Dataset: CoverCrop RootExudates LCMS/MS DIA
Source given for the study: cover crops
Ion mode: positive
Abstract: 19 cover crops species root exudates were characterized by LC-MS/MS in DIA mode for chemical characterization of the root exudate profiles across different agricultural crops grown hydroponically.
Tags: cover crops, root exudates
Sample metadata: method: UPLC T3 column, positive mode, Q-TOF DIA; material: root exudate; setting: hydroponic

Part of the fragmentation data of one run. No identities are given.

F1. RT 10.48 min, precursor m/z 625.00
605.4230 49
575.3836 23
561.3973 56
517.3711 46
473.3454 28
455.2409 49
429.3180 23
425.2151 48
395.1844 50
341.2668 100

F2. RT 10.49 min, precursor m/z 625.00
605.4224 42
561.3967 43
531.2577 21
517.3710 35
473.3448 19
455.2405 38
429.3186 21
425.2151 21
395.1838 36
341.2663 100

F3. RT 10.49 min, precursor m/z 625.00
605.4234 41
561.3968 38
531.2578 25
517.3704 26
473.3445 15
455.2397 32
429.3179 21
395.1842 27
342.2697 18
341.2665 100

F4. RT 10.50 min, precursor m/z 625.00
605.4226 44
561.3969 38
531.2574 36
517.3706 24
455.2403 30
429.3181 27
395.1839 24
385.2924 18
342.2704 17
341.2665 100

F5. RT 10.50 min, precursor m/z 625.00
605.4232 53
561.3967 45
531.2567 59
517.3708 25
487.3599 20
455.2402 31
429.3181 39
395.1836 27
385.2922 44
341.2663 100

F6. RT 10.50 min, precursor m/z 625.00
605.4233 54
561.3973 43
531.2581 89
517.3698 24
487.3603 24
455.2411 28
429.3187 58
395.1843 29
385.2931 100
341.2668 82

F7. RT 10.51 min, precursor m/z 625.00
605.4225 29
561.3971 21
531.2580 66
487.3595 16
443.3342 17
429.3178 43
386.2957 21
385.2923 100
376.3187 20
341.2662 33

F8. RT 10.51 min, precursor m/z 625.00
605.4233 15
532.2619 10
531.2580 49
487.3597 12
443.3342 10
429.3183 36
386.2964 21
385.2927 100
376.3192 15
341.2670 12

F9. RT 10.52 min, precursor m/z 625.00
532.2609 9
531.3832 8
531.2574 42
487.3601 9
443.3344 8
430.3212 8
429.3184 35
386.2958 20
385.2923 100
376.3187 12

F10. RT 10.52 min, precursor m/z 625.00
532.2606 8
531.3831 7
531.2574 39
487.3586 9
443.3335 6
430.3221 9
429.3183 44
386.2960 21
385.2922 100
376.3188 9

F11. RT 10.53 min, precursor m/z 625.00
547.2316 7
532.2602 9
531.3835 8
531.2576 42
487.3595 8
430.3225 15
429.3183 65
386.2954 20
385.2922 100
376.3185 7

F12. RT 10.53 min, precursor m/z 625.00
547.2308 7
532.2612 10
531.3827 8
531.2573 46
487.3603 8
473.3435 11
430.3223 23
429.3188 100
386.2961 19
385.2923 91

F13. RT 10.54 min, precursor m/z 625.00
547.2314 5
532.2607 7
531.3823 6
531.2572 33
487.3602 6
473.3441 13
430.3218 22
429.3183 100
386.2959 10
385.2921 48

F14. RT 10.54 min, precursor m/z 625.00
532.2611 6
531.3831 5
531.2575 27
487.3597 4
474.3482 4
473.3441 19
430.3222 23
429.3185 100
386.2957 5
385.2923 27

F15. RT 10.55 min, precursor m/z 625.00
575.4124 4
532.2604 5
531.3837 4
531.2576 24
517.3709 5
474.3481 7
473.3446 29
430.3222 23
429.3186 100
385.2927 14

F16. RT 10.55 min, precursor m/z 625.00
532.2612 5
531.2574 23
517.3707 8
487.3602 3
474.3482 11
473.3450 45
430.3223 22
429.5284 4
429.3188 100
385.2927 8

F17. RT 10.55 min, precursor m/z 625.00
561.3955 5
532.2599 5
531.2568 25
518.3741 4
517.3707 17
474.3485 18
473.3444 74
430.3217 22
429.3183 100
385.2922 5

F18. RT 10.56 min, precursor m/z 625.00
561.3967 10
532.2605 5
531.2570 23
518.3742 8
517.3710 32
474.3484 25
473.3447 100
430.3221 19
429.3185 84
133.0866 5

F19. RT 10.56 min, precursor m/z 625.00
605.4231 6
561.3977 16
531.2578 19
518.3746 12
517.3712 46
474.3484 24
473.3451 100
430.3225 12
429.3188 52
133.0864 5

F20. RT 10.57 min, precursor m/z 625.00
605.4235 11
562.4001 8
561.3971 28
531.2574 17
518.3747 17
517.3709 66
474.3485 25
473.3447 100
430.3218 8
429.3186 34

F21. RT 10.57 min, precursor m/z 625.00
605.4240 23
562.4006 15
561.3976 51
531.2583 16
518.3750 24
517.3712 93
474.3488 25
473.3449 100
429.3191 24
133.0864 9

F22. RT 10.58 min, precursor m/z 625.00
606.4276 11
605.4234 36
562.4008 20
561.3975 71
531.2579 12
518.3749 26
517.3714 100
474.3486 18
473.3451 72
429.3187 14

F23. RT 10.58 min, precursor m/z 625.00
606.4304 17
605.4259 55
562.4025 26
561.3994 91
518.3762 26
517.3730 100
474.3503 11
473.3466 50
133.0865 15
89.0601 19

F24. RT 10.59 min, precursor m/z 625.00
606.4277 25
605.4238 77
562.4008 29
561.3975 100
518.3751 22
517.3715 85
473.3454 30
429.3186 7
133.0867 15
89.0601 9

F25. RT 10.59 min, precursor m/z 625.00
606.4272 28
605.4236 92
562.4008 28
561.3974 100
518.3750 17
517.3713 62
473.3449 17
177.1127 8
133.0864 16
89.0601 9

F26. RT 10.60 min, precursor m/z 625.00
606.4264 31
605.4229 100
578.3640 10
562.4001 25
561.3966 90
518.3746 11
517.3707 44
473.3442 10
133.0860 19
89.0599 11

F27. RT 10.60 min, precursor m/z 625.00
622.3912 11
606.4265 30
605.4232 100
578.3642 13
562.3999 21
561.3972 72
534.3372 11
517.3710 28
133.0863 20
89.0597 11

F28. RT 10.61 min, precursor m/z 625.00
606.4277 31
605.4238 100
578.3643 16
562.4008 16
561.3976 60
556.3508 16
534.3380 17
517.3714 20
512.3251 16
133.0865 24

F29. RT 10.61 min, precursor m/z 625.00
606.4286 31
605.4256 100
561.3995 50
556.3519 26
534.3395 27
512.3270 27
490.3123 27
468.2982 24
133.0866 37
89.0599 42

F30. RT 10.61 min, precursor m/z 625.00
606.4276 34
605.4233 100
578.3638 29
561.3967 49
556.3488 30
534.3376 36
512.3237 35
490.3110 32
468.2970 31
133.0861 40

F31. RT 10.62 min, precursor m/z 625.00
605.4230 100
561.3972 51
556.3495 39
534.3370 44
512.3240 45
490.3107 45
468.2978 43
466.2213 40
446.2848 35
133.0867 49

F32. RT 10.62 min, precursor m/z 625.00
605.4232 100
575.4120 50
561.3961 52
534.3373 51
512.3237 53
490.3094 57
487.3599 53
468.2984 52
466.2205 88
133.0866 57

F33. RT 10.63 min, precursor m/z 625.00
619.4379 33
607.2559 33
605.4233 46
575.4123 38
575.2840 34
531.3859 39
487.3607 41
466.2212 100
404.2471 39
133.0871 34

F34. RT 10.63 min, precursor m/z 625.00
619.4383 26
607.2539 33
605.4227 29
575.4104 31
575.2838 36
531.3865 33
487.3594 31
466.2206 100
404.2464 41
201.0471 28

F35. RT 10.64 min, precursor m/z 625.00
619.4380 25
607.2544 29
575.4122 27
575.2834 46
531.3859 28
487.3597 25
466.2209 100
404.2472 46
279.0935 23
201.0468 23

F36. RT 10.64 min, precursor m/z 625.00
619.4387 19
607.2552 23
575.4111 23
575.2838 56
531.3869 23
487.3609 20
467.2240 20
466.2214 100
404.2473 43
279.0939 20

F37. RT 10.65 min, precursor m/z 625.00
619.4383 18
575.4105 20
575.2836 66
531.3864 18
473.3446 19
467.2241 21
466.2211 100
460.2048 18
404.2468 46
279.0937 19

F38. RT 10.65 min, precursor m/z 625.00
576.2905 18
575.2865 78
473.3473 24
467.2266 20
466.2224 100
460.2063 18
404.2480 53
322.2744 18
100.0757 19
98.9621 26

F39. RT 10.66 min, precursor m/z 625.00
576.2869 24
575.2836 100
488.2028 15
473.3447 27
467.2236 19
466.2210 93
460.2039 16
404.2466 45
322.2738 18
201.0466 15

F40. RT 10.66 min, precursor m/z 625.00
576.2877 25
575.2842 100
488.2036 12
473.3446 29
467.2254 16
466.2216 78
460.2043 14
404.2472 39
322.2739 15
201.0472 12

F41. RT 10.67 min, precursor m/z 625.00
576.2881 25
575.2840 100
488.2037 10
473.3450 27
467.2249 14
466.2212 66
460.2049 12
404.2470 34
322.2739 12
201.0466 11

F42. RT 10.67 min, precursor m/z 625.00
591.2576 9
576.2870 25
575.2839 100
488.2034 9
473.3449 26
467.2250 12
466.2212 57
460.2037 10
404.2466 27
322.2738 11

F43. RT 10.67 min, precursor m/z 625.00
577.2858 9
576.2875 25
575.2841 100
473.3449 26
467.2251 10
466.2213 49
460.2044 9
404.2471 24
355.2831 9
322.2739 9

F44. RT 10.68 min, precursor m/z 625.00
591.2584 9
577.2864 8
576.2873 25
575.2839 100
473.3453 25
467.2243 9
466.2214 43
404.2469 21
355.2816 9
322.2734 8

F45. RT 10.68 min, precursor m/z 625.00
591.2581 9
577.2865 9
576.2873 26
575.2844 100
473.3454 25
467.2240 8
466.2216 38
441.2649 9
404.2470 17
355.2825 10

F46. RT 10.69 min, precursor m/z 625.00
591.2582 9
577.2863 8
576.2869 25
575.2839 100
473.3443 24
466.2213 33
441.2652 10
404.2464 15
355.2821 11
279.0935 7

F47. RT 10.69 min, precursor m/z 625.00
591.2579 9
577.2850 9
576.2878 25
575.2838 100
473.3446 25
466.2212 30
441.2651 9
404.2467 13
355.2827 12
279.0943 6

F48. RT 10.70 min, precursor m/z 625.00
591.2579 9
577.2855 9
576.2868 25
575.2838 100
473.3449 25
466.2211 25
441.2653 7
404.2470 11
355.2816 12
201.0471 6

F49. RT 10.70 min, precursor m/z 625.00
591.2581 9
577.2852 9
576.2871 26
575.2838 100
473.3451 24
466.2213 22
404.2472 9
355.2820 11
279.0948 6
201.0480 5

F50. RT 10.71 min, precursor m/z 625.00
591.2577 9
577.2851 9
576.2870 25
575.2839 100
473.3442 23
466.2215 18
404.2469 7
355.2821 12
279.0939 6
201.0466 6

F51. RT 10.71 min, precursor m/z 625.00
591.2584 10
577.2855 8
576.2870 25
575.2839 100
473.3445 23
467.3069 6
466.2212 15
399.3082 6
355.2828 12
98.9620 6

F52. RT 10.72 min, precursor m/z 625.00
591.2575 9
577.2852 9
576.2875 25
575.2839 100
473.3455 25
467.3073 7
466.2210 12
399.3077 6
355.2829 13
279.0944 7

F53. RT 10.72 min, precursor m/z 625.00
591.2585 9
577.2863 9
576.2870 25
575.2838 100
473.3448 25
467.3083 10
466.2208 9
399.3076 8
355.2822 13
279.0947 7

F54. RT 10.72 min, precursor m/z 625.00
591.2580 9
576.2878 25
575.2843 100
473.3443 25
467.3090 12
466.2214 8
399.3085 10
355.2826 15
279.0945 9
201.0470 8

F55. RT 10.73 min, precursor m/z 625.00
591.2580 9
577.2866 8
576.2874 24
575.2843 100
489.3216 8
473.3451 25
467.3088 14
399.3092 10
355.2831 14
201.0467 8

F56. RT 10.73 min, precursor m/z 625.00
576.2874 23
575.2841 100
489.3224 10
473.3448 24
467.8104 9
467.3078 18
399.3087 12
374.3033 10
355.2819 15
279.0947 10

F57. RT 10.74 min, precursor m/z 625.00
576.2881 24
575.2843 100
489.3209 13
473.3450 26
467.3090 24
399.3086 13
374.3034 17
355.2822 17
279.0948 13
201.0468 12

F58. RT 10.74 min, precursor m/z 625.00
576.2869 23
575.2839 100
489.3210 17
473.3445 27
467.8103 18
467.3077 34
399.3087 15
374.3033 31
355.2814 17
279.0941 15

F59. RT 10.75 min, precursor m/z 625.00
576.2869 25
575.2845 100
489.3216 23
473.3437 29
467.8103 23
467.3086 49
443.3349 19
399.3076 19
374.3035 50
279.0943 19

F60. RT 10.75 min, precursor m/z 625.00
576.2882 25
575.2841 100
489.3212 26
487.3608 23
473.3430 30
467.8102 33
467.3076 64
443.3347 24
374.3037 68
98.9619 23

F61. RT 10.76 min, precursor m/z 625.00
619.3112 33
575.2846 100
487.3600 30
473.3429 33
467.8103 43
467.3084 91
443.3339 30
399.3079 34
374.3039 93
279.0937 31

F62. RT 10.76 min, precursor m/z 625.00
619.3108 49
575.2842 72
487.3611 30
473.3399 34
467.8097 48
467.3083 100
443.3355 30
374.3036 93
279.0944 35
201.0473 33

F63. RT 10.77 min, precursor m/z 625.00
619.3117 58
575.4131 29
575.2850 46
531.3862 29
473.3372 29
467.8099 46
467.3084 100
374.3036 84
279.0939 30
201.0468 30

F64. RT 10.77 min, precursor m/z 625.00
619.4390 29
619.3102 76
575.4122 30
575.2850 37
531.3857 29
473.3341 30
467.8101 51
467.3085 100
374.3034 82
279.0945 33

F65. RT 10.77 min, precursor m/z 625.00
619.4371 26
619.3104 100
575.4119 28
519.3112 31
473.3304 31
467.8099 48
467.3080 97
374.3035 68
279.0941 29
201.0468 26

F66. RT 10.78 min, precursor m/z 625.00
620.3144 28
619.4370 21
619.3104 100
575.4111 24
519.3140 31
473.3298 24
467.8104 40
467.3080 80
374.3028 41
279.0941 21

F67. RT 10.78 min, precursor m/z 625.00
620.3144 25
619.4382 15
619.3105 100
575.4125 16
519.3131 24
473.3290 18
467.8103 28
467.3083 62
374.3037 24
279.0940 16

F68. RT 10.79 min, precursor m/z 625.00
620.3137 26
619.4379 14
619.3105 100
519.3148 16
517.3719 13
473.3299 15
467.8109 25
467.3085 50
374.3029 13
279.0941 15

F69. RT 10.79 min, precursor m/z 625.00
620.3133 26
619.4380 11
619.3105 100
517.3709 12
473.3303 11
467.8107 21
467.3083 44
279.0947 11
201.0468 10
98.9620 10

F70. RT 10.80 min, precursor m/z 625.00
621.3129 10
620.3138 26
619.4395 9
619.3107 100
517.3711 12
473.3308 8
467.8100 16
467.3086 36
279.0945 10
201.0472 9

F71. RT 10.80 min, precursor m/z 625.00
621.3126 10
620.3139 28
619.3106 100
517.3710 12
467.8102 14
467.3084 30
385.1792 8
279.0941 8
256.2642 12
98.9616 8

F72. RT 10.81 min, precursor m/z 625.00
621.3124 9
620.3137 27
619.4376 6
619.3100 100
517.3698 12
467.8099 11
467.3076 26
385.1784 7
279.0946 7
256.2639 23

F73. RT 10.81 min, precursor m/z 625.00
621.3123 10
620.3141 28
619.3102 100
517.3710 12
467.8100 10
467.3083 22
385.1792 8
279.0948 7
257.2671 8
256.2643 43

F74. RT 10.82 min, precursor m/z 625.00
621.3116 10
620.3140 28
619.4368 6
619.3102 100
517.3703 13
467.8098 8
467.3079 18
385.1790 9
257.2677 12
256.2641 68

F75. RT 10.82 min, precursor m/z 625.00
621.3113 10
620.3139 28
619.3099 100
517.3710 14
467.8103 8
467.3082 15
385.1786 11
368.4254 15
257.2674 17
256.2642 94

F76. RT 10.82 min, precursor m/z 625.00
621.3112 9
620.3135 26
619.3097 95
517.3712 13
467.3084 13
385.1785 11
369.4290 11
368.4253 43
257.2675 18
256.2639 100

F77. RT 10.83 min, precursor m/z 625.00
621.3114 8
620.3139 24
619.3109 91
517.3713 12
467.3082 11
385.1793 12
369.4294 23
368.4256 89
257.2673 17
256.2644 100

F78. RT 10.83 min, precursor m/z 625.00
621.3123 6
620.3139 17
619.3102 62
517.3713 9
467.3083 7
385.1786 9
369.4290 26
368.4255 100
257.2674 10
256.2640 57

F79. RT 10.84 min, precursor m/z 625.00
621.3124 4
620.3142 13
619.3104 46
517.3715 6
467.3079 5
385.1789 7
369.4292 27
368.4256 100
257.2674 6
256.2642 33

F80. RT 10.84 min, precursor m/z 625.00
621.3121 4
620.3138 11
619.3104 42
517.3707 5
467.3087 4
385.1789 6
369.4292 28
368.4257 100
257.2674 3
256.2642 20

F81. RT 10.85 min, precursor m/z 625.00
621.3127 4
620.3141 11
619.3102 41
517.3714 5
467.3082 3
385.1790 6
369.4290 27
368.4256 100
256.2641 11

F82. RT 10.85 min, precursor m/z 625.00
621.3113 4
620.3139 12
619.3101 45
517.3710 6
467.3073 3
385.1785 7
369.4290 27
368.4255 100
355.2822 4
256.2637 6

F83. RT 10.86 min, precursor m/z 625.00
621.3125 5
620.3135 13
619.3103 49
517.3715 6
467.3072 4
385.1787 9
369.4291 27
368.4255 100
355.2822 5
256.2645 4

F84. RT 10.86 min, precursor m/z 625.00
622.3331 4
621.3129 5
620.3137 15
619.3099 56
517.3707 7
467.3076 4
385.1784 10
369.4289 26
368.4253 100
355.2822 7

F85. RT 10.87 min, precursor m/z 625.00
622.3359 6
621.3116 6
620.3141 17
619.3102 63
517.3713 9
399.3083 6
385.1788 13
369.4292 26
368.4255 100
355.2824 9

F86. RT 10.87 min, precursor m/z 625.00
622.3371 7
621.3132 7
620.3144 18
619.3102 69
517.3709 9
399.3084 11
385.1791 16
369.4292 26
368.4254 100
355.2823 11

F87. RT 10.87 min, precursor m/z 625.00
622.3367 8
620.3144 20
619.3104 75
517.3707 9
399.3088 19
385.1791 19
369.4294 25
368.4257 100
355.2828 12
105.0701 7

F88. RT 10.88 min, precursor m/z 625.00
620.3137 21
619.3105 74
517.3710 9
443.3336 13
399.3084 28
385.1789 23
369.4291 26
368.4255 100
355.2825 14
105.0702 8

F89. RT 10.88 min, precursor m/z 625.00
622.3375 9
620.3138 19
619.3103 70
443.3345 24
399.3087 40
385.1789 29
369.4292 27
368.4256 100
355.2820 15
105.0702 10

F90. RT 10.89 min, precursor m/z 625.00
620.3143 18
619.3109 67
487.3610 14
443.3346 42
399.3090 53
385.1789 34
369.4292 26
368.4258 100
355.2828 16
200.2016 14

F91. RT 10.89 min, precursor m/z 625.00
619.3103 55
487.3606 27
444.3383 14
443.3343 60
399.3083 60
385.1783 37
369.4281 24
368.4254 100
355.2820 18
200.2011 23

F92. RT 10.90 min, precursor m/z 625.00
619.3106 46
531.3860 27
487.3602 44
443.3346 91
399.3084 68
385.1791 43
369.4286 26
368.4254 100
355.2825 22
200.2013 32

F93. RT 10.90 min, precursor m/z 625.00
619.4384 29
619.3104 31
575.4130 31
531.3868 40
487.3606 61
443.3346 100
399.3083 60
385.1791 42
368.4256 86
200.2012 33

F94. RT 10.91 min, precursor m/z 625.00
619.4401 43
575.4136 46
531.3875 54
487.3613 74
444.3386 24
443.3353 100
399.3088 53
385.1791 39
368.4259 74
200.2015 29

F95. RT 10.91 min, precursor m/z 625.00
619.4392 58
575.4137 63
531.3875 71
487.3610 88
444.3386 23
443.3349 100
399.3087 51
385.1793 36
368.4256 64
133.0864 22

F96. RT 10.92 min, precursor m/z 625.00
619.4395 78
576.4177 25
575.4132 84
531.3871 86
487.3611 97
443.3350 100
399.3085 57
385.1788 38
368.4255 61
133.0864 28

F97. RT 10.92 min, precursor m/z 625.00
620.4424 29
619.4386 91
575.4128 98
531.3862 96
487.3601 100
443.3344 95
399.3080 59
385.1784 37
368.4251 55
133.0861 32

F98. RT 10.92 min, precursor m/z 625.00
619.4388 92
576.4164 30
575.4127 100
531.3871 96
487.3604 91
443.3344 88
399.3084 60
385.1783 33
368.4250 49
133.0864 30

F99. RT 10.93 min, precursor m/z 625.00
619.4399 95
575.4134 100
531.3872 93
487.3610 90
485.1134 32
443.3346 85
399.3083 66
385.1783 34
368.4254 45
133.0868 30

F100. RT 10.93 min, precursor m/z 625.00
619.4391 94
575.4129 100
531.3868 94
487.3607 90
485.1129 62
443.3343 97
399.3079 71
385.1783 34
368.4253 46
133.0861 30
